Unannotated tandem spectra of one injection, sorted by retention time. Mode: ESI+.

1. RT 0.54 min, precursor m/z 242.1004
{83.0602, 80}
{84.0807, 166}
{86.0964, 89}
{112.0365, 110}
{224.0896, 138}
{225.1614, 118}
{242.1035, 999}

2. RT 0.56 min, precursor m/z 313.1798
{93.0697, 103}
{105.0699, 94}
{143.0860, 78}
{145.1011, 86}
{169.1012, 163}
{171.1178, 83}
{183.1182, 82}
{195.1161, 101}
{197.1316, 196}
{207.1181, 183}
{209.1318, 214}
{211.1484, 302}
{221.1322, 95}
{239.1790, 220}
{249.1636, 213}
{267.1740, 717}
{295.1680, 200}
{313.1816, 999}

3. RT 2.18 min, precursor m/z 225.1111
{60.0422, 73}
{207.0995, 196}
{225.1094, 999}

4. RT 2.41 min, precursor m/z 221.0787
{133.0757, 78}
{177.0660, 153}
{203.0816, 322}
{221.0775, 999}

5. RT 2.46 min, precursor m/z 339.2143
{84.0809, 44}
{125.8421, 45}
{144.0805, 115}
{166.0440, 33}
{185.1959, 38}
{196.0602, 43}
{202.0858, 76}
{339.2126, 999}

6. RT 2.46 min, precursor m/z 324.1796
{50.9472, 31}
{55.9372, 30}
{68.0676, 38}
{95.0601, 78}
{108.8868, 40}
{120.0801, 44}
{122.8394, 42}
{137.0213, 43}
{163.0873, 51}
{177.1131, 45}
{181.0964, 230}
{192.1015, 633}
{221.7419, 52}
{277.1894, 53}
{324.1807, 999}

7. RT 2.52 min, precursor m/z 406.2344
{70.0654, 62}
{164.0704, 999}
{170.0267, 60}
{286.0903, 72}
{374.3799, 64}
{388.1204, 87}
{406.2310, 126}

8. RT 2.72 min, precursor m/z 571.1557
{83.9856, 41}
{146.0598, 193}
{148.0394, 51}
{172.0391, 999}
{190.0497, 76}
{343.0717, 99}
{361.0838, 103}

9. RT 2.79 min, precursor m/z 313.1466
{61.0109, 794}
{70.0654, 594}
{95.0857, 495}
{123.0440, 626}
{129.0530, 465}
{157.1014, 424}
{175.1120, 503}
{183.1168, 999}
{185.1324, 602}
{195.1156, 436}
{211.1131, 505}
{229.1224, 588}
{235.8733, 439}
{295.0970, 746}
{295.2043, 911}

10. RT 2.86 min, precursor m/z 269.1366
{53.8919, 58}
{55.0185, 61}
{58.0656, 75}
{84.0808, 89}
{86.1146, 58}
{96.1252, 55}
{110.0713, 101}
{140.1421, 60}
{189.0908, 69}
{236.9557, 62}
{251.0704, 70}
{269.1357, 999}

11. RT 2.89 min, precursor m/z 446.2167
{105.0695, 46}
{135.0803, 999}
{164.1064, 92}
{446.2192, 283}

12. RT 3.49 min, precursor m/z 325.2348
{81.0698, 61}
{93.0695, 65}
{96.0930, 39}
{99.0441, 50}
{119.0849, 70}
{161.1327, 42}
{163.0392, 119}
{163.1120, 39}
{283.0599, 46}
{325.2346, 999}

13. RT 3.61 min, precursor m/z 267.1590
{81.0699, 235}
{93.0698, 191}
{95.0855, 185}
{97.0647, 224}
{107.0854, 565}
{111.0803, 330}
{119.0854, 226}
{125.0960, 182}
{133.1009, 171}
{135.1167, 187}
{161.1325, 187}
{175.1113, 190}
{177.1272, 424}
{179.0698, 234}
{203.1428, 566}
{221.1532, 350}
{249.1470, 366}
{267.1570, 999}

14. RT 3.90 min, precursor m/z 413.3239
{81.0699, 12}
{86.0964, 43}
{93.0698, 13}
{103.1077, 12}
{109.1006, 13}
{121.1012, 16}
{134.9997, 13}
{145.1010, 12}
{159.1155, 14}
{226.1555, 25}
{356.8814, 16}
{413.3235, 999}

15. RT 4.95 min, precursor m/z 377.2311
{207.0989, 151}
{333.2401, 47}
{359.2189, 999}

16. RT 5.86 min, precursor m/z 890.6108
{62.0605, 199}
{171.8761, 40}
{211.2367, 46}
{268.2640, 79}
{299.2579, 999}
{379.2240, 78}
{392.2616, 47}
{422.2646, 204}
{440.2766, 374}
{844.0386, 44}

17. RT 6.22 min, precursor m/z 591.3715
{115.0367, 29}
{162.0220, 59}
{266.2542, 38}
{277.0893, 665}
{499.3239, 249}
{591.3711, 999}

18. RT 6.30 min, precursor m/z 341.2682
{67.0545, 776}
{69.0702, 277}
{79.0543, 365}
{81.0700, 713}
{83.0856, 386}
{93.0699, 722}
{95.0854, 681}
{97.1011, 496}
{107.0854, 870}
{109.1011, 642}
{121.1010, 865}
{125.0959, 490}
{133.1012, 353}
{135.1166, 999}
{259.2054, 474}
{277.2158, 986}
{295.2264, 425}
{341.2651, 742}

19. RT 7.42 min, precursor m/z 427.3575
{69.0701, 412}
{81.0701, 450}
{83.0857, 256}
{85.0285, 883}
{95.0854, 730}
{107.0855, 247}
{109.1013, 636}
{119.0855, 224}
{121.1011, 360}
{123.1169, 291}
{135.1167, 338}
{147.1168, 303}
{159.1169, 212}
{161.1325, 247}
{165.0912, 220}
{187.1479, 249}
{409.3456, 782}
{427.3597, 999}

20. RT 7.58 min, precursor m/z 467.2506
{62.9821, 369}
{124.9374, 247}
{141.9403, 47}
{170.9793, 284}
{211.0103, 53}
{421.2089, 650}
{467.2508, 999}

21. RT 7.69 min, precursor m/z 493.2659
{62.9822, 440}
{122.9949, 29}
{124.9375, 323}
{141.9400, 70}
{142.9488, 31}
{170.9792, 397}
{179.7882, 28}
{211.0106, 128}
{447.2247, 684}
{493.2659, 999}

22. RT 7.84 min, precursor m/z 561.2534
{62.9821, 211}
{124.9373, 97}
{170.9792, 189}
{211.0085, 47}
{447.2249, 400}
{493.2666, 999}

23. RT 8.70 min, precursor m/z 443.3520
{55.0547, 220}
{69.0702, 457}
{81.0700, 313}
{83.0856, 298}
{93.0699, 249}
{95.0855, 567}
{97.1010, 269}
{107.0854, 393}
{109.1011, 479}
{121.1012, 302}
{123.1169, 307}
{133.1011, 241}
{149.1325, 230}
{343.2989, 284}
{383.3311, 194}
{407.3304, 396}
{425.3406, 999}
{443.3455, 550}

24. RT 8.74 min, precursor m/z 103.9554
{58.0656, 72}
{60.0811, 56}
{62.9294, 999}

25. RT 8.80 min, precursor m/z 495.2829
{62.9820, 325}
{72.9595, 48}
{95.0852, 53}
{124.9374, 229}
{170.9789, 320}
{263.1286, 60}
{449.2396, 602}
{495.2818, 999}

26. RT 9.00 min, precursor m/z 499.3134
{51.0797, 49}
{148.9960, 108}
{188.0704, 90}
{205.0235, 155}
{205.0965, 67}
{499.3144, 999}

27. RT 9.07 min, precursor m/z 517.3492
{60.0544, 31}
{137.0201, 47}
{151.9722, 38}
{378.9373, 42}
{457.3266, 120}
{473.3592, 106}
{517.3528, 999}

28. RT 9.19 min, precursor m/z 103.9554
{58.0655, 58}
{62.9294, 999}

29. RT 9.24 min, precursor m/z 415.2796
{88.9348, 45}
{104.9923, 636}
{119.0855, 999}
{349.0922, 53}
{395.0801, 67}
{415.2789, 453}

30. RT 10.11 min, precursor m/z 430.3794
{56.9618, 44}
{81.0709, 42}
{158.9641, 47}
{164.0830, 411}
{165.0909, 999}
{166.0952, 63}
{180.9785, 41}
{205.1225, 113}
{359.7912, 49}
{430.3796, 572}

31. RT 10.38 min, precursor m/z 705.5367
{50.0328, 49}
{91.8692, 79}
{115.9683, 49}
{118.9456, 47}
{135.9129, 57}
{351.3067, 54}
{368.7776, 52}
{445.3029, 141}
{463.3130, 990}
{569.6890, 66}
{705.5352, 999}

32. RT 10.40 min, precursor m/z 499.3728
{64.9240, 46}
{74.9782, 47}
{90.9764, 123}
{91.8684, 82}
{133.0234, 999}
{158.9641, 89}
{189.9690, 48}
{286.2623, 50}
{337.3080, 60}
{499.3727, 591}

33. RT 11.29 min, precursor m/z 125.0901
{58.1679, 45}
{61.8097, 50}
{125.0903, 999}

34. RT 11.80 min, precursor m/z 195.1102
{58.0655, 58}
{108.0054, 185}
{110.0938, 194}
{117.9660, 20}
{135.0437, 89}
{136.0473, 175}
{177.1104, 24}
{195.1078, 999}

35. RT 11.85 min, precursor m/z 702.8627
{90.9766, 481}
{91.8665, 53}
{158.9638, 472}
{226.9513, 999}
{362.9262, 129}

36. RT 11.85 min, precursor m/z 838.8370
{73.8949, 61}
{86.0066, 71}
{90.9766, 297}
{158.9639, 381}
{226.9514, 999}
{273.2140, 75}
{335.8058, 69}
{362.9253, 177}
{372.4208, 83}
{516.5140, 78}

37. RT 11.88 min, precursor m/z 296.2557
{90.9767, 146}
{91.8664, 77}
{139.8683, 71}
{204.8907, 69}
{218.8678, 110}
{273.9928, 70}
{285.8177, 68}
{296.2551, 999}

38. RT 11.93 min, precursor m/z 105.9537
{60.9868, 55}
{64.9275, 884}
{78.9971, 130}
{97.0075, 999}
{99.0032, 103}

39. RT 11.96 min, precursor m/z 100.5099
{57.9352, 312}
{58.9430, 127}
{59.0607, 79}
{59.9306, 999}
{72.9373, 203}
{75.9455, 149}
{89.0019, 370}
{90.9476, 117}
{93.9558, 109}
{98.0071, 217}

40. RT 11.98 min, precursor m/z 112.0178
{70.9420, 959}
{71.9404, 60}
{88.0042, 100}
{88.9523, 472}
{89.0019, 999}
{97.0094, 53}
{98.0071, 500}
{106.9627, 94}

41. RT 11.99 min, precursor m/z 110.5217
{72.9372, 49}
{77.9988, 197}
{87.0040, 999}
{88.0041, 249}
{96.0091, 41}
{97.0094, 85}

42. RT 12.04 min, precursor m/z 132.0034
{62.9294, 213}
{72.9373, 999}
{73.0286, 41}
{88.0042, 388}
{89.0019, 133}
{90.9032, 288}
{90.9476, 538}
{97.0093, 214}
{98.0072, 75}
{99.0032, 318}
{108.9581, 131}
{113.9636, 631}
{115.9638, 71}
{121.9660, 185}
{122.0191, 601}

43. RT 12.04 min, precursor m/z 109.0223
{67.9351, 532}
{72.9373, 91}
{77.0012, 96}
{77.9989, 113}
{86.0064, 952}
{87.0040, 999}
{90.9476, 56}
{95.0116, 95}
{96.0092, 93}

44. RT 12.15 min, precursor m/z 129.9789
{70.9421, 89}
{77.9989, 90}
{86.0065, 54}
{87.0041, 999}
{88.9525, 146}
{96.0093, 119}
{97.0076, 109}
{111.9682, 65}
{113.9636, 277}

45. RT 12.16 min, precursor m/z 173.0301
{90.9031, 71}
{99.0031, 125}
{122.0191, 559}
{131.9297, 60}
{131.9740, 52}
{132.0036, 133}
{149.9402, 181}
{150.0141, 999}

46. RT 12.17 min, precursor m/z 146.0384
{55.9350, 59}
{62.9293, 64}
{64.9276, 66}
{97.0076, 175}
{102.9896, 56}
{118.9675, 237}
{121.9662, 319}
{122.0191, 999}
{122.9625, 91}
{122.9694, 177}
{123.0227, 802}
{123.9642, 607}
{124.0150, 365}

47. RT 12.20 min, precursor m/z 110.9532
{51.9404, 70}
{67.9351, 95}
{69.9337, 184}
{69.9431, 69}
{70.9421, 168}
{72.9372, 42}
{87.0040, 628}
{88.0041, 999}
{88.9522, 88}
{96.0092, 48}
{97.0094, 656}

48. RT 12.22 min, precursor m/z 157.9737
{78.9972, 57}
{97.0074, 376}
{106.9918, 389}
{125.0023, 999}
{134.9718, 43}

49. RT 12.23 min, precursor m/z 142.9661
{72.9374, 48}
{78.9972, 54}
{79.0180, 166}
{88.0232, 77}
{97.0075, 237}
{102.0127, 54}
{114.9654, 62}
{118.9671, 60}
{120.0235, 999}
{142.9673, 63}

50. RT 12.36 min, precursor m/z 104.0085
{58.0655, 54}
{60.9868, 61}
{62.9294, 97}
{78.9971, 178}
{97.0075, 999}
{99.0031, 74}

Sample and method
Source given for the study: environmental samples
Mass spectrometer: Q Exactive
Study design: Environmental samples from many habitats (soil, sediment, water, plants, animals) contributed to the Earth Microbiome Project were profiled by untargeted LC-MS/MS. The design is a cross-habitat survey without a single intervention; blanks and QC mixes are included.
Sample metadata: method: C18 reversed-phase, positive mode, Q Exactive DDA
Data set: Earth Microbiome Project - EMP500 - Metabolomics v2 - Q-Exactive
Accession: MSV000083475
